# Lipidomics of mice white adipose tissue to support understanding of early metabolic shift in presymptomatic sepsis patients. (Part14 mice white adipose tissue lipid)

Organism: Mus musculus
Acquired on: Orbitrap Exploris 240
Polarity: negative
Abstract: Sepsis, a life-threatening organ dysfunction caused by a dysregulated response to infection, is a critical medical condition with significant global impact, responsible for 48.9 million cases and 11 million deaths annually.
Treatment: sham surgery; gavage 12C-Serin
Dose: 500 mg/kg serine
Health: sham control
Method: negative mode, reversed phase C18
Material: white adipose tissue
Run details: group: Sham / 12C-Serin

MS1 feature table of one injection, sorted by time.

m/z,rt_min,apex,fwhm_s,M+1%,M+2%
916.008,6.02,9.9e4,5,72,57
901.038,6.02,9.1e4,6,86,65
229.874,6.03,1.8e5,78,-,-
893.007,6.03,1.7e5,5,53,44
894.084,6.03,1.7e5,11,67,41
903.981,6.03,1.4e5,5,87,-
489.829,6.03,1.3e5,51,-,-
832.110,6.03,1.2e5,7,-,-
947.017,6.03,9.9e4,3,95,35
946.020,6.03,9.6e4,7,-,-
303.939,6.04,2.0e5,57,12,58
231.917,6.04,1.8e5,76,-,-
221.889,6.04,1.6e5,77,-,-
866.007,6.04,1.6e5,6,77,-
833.108,6.04,1.3e5,6,66,38
824.068,6.04,1.0e5,5,-,-
930.014,6.04,9.9e4,5,50,-
815.140,6.04,9.1e4,5,79,-
800.544,6.05,3.2e5,9,53,-
341.049,6.05,2.5e5,79,-,-
954.124,6.06,1.2e5,6,76,37
349.944,6.06,8.7e4,57,-,-
844.013,6.12,4.1e5,3,54,-
846.011,6.13,5.3e5,4,56,52
874.101,6.13,2.0e5,5,88,62
880.122,6.13,1.5e5,3,-,-
838.012,6.13,9.6e4,3,-,-
878.124,6.14,1.6e5,4,-,-
817.152,6.14,1.5e5,5,-,-
719.148,6.15,5.7e5,6,57,80
992.049,6.16,6.1e5,12,-,-
746.168,6.16,5.8e5,6,73,58
997.046,6.16,3.9e5,12,-,-
979.075,6.16,3.9e5,3,-,-
850.559,6.16,2.1e5,5,-,-
786.507,6.16,9.3e4,4,-,-
613.131,6.17,6.9e5,5,40,-
593.122,6.17,5.9e5,5,55,41
954.076,6.17,3.8e5,10,80,-
828.562,6.17,3.4e5,5,47,-
982.077,6.17,2.5e5,12,-,-
1018.085,6.19,7.4e5,9,-,-
1020.081,6.19,3.6e5,8,-,-
227.493,6.19,1.8e5,8,-,-
990.109,6.19,1.5e5,10,-,-
1017.086,6.20,5.6e5,9,-,-
203.074,6.20,3.6e5,8,-,-
965.107,6.20,3.4e5,8,-,-
991.189,6.20,2.4e5,10,-,-
1015.165,6.20,2.1e5,10,-,-
736.492,6.20,2.0e5,8,-,-
939.161,6.21,5.6e5,6,64,43
946.203,6.21,5.1e5,8,-,-
921.105,6.21,3.6e5,6,-,-
1026.114,6.21,3.0e5,8,-,-
990.206,6.21,2.8e5,5,-,-
1044.118,6.21,2.7e5,4,-,-
201.071,6.21,2.5e5,7,-,-
911.194,6.21,2.1e5,7,-,-
993.114,6.21,2.0e5,7,-,-
321.904,6.21,1.7e5,16,-,-
964.189,6.21,1.1e5,5,-,-
960.136,6.22,5.7e5,3,89,-
981.077,6.22,4.1e5,11,-,-
1045.118,6.22,3.6e5,5,-,-
1027.114,6.22,3.2e5,8,74,-
942.158,6.22,3.2e5,5,-,-
1034.089,6.22,2.8e5,8,63,76
921.179,6.22,1.9e5,9,67,-
1016.085,6.23,4.6e5,10,-,-
873.181,6.23,3.9e5,8,45,-
931.134,6.23,3.5e5,7,79,75
998.161,6.23,2.7e5,8,69,-
953.120,6.23,2.2e5,8,-,-
919.183,6.23,2.1e5,7,-,-
989.108,6.23,2.1e5,9,-,-
997.160,6.23,1.9e5,8,-,-
1017.157,6.23,1.6e5,8,-,-
576.864,6.23,1.5e5,10,-,-
857.205,6.23,1.1e5,7,-,-
945.202,6.24,5.2e5,8,-,-
1019.085,6.24,4.4e5,8,-,-
902.215,6.24,4.0e5,8,-,-
896.153,6.24,2.8e5,6,-,-
922.105,6.24,2.8e5,7,-,-
998.043,6.24,2.7e5,12,-,-
983.081,6.24,2.6e5,9,-,-
803.105,6.24,2.0e5,6,-,-
991.108,6.24,1.8e5,5,-,-
992.190,6.24,1.6e5,10,-,-
912.195,6.24,1.6e5,7,-,-
952.175,6.25,8.0e5,8,38,-
964.110,6.25,2.9e5,8,-,-
923.104,6.25,2.9e5,7,-,-
1016.161,6.25,1.5e5,11,-,-
989.209,6.26,2.7e5,7,-,-
980.075,6.26,2.7e5,5,-,-
963.068,6.27,5.4e5,10,-,-
993.051,6.27,4.6e5,12,-,-
999.043,6.28,1.4e5,5,-,-
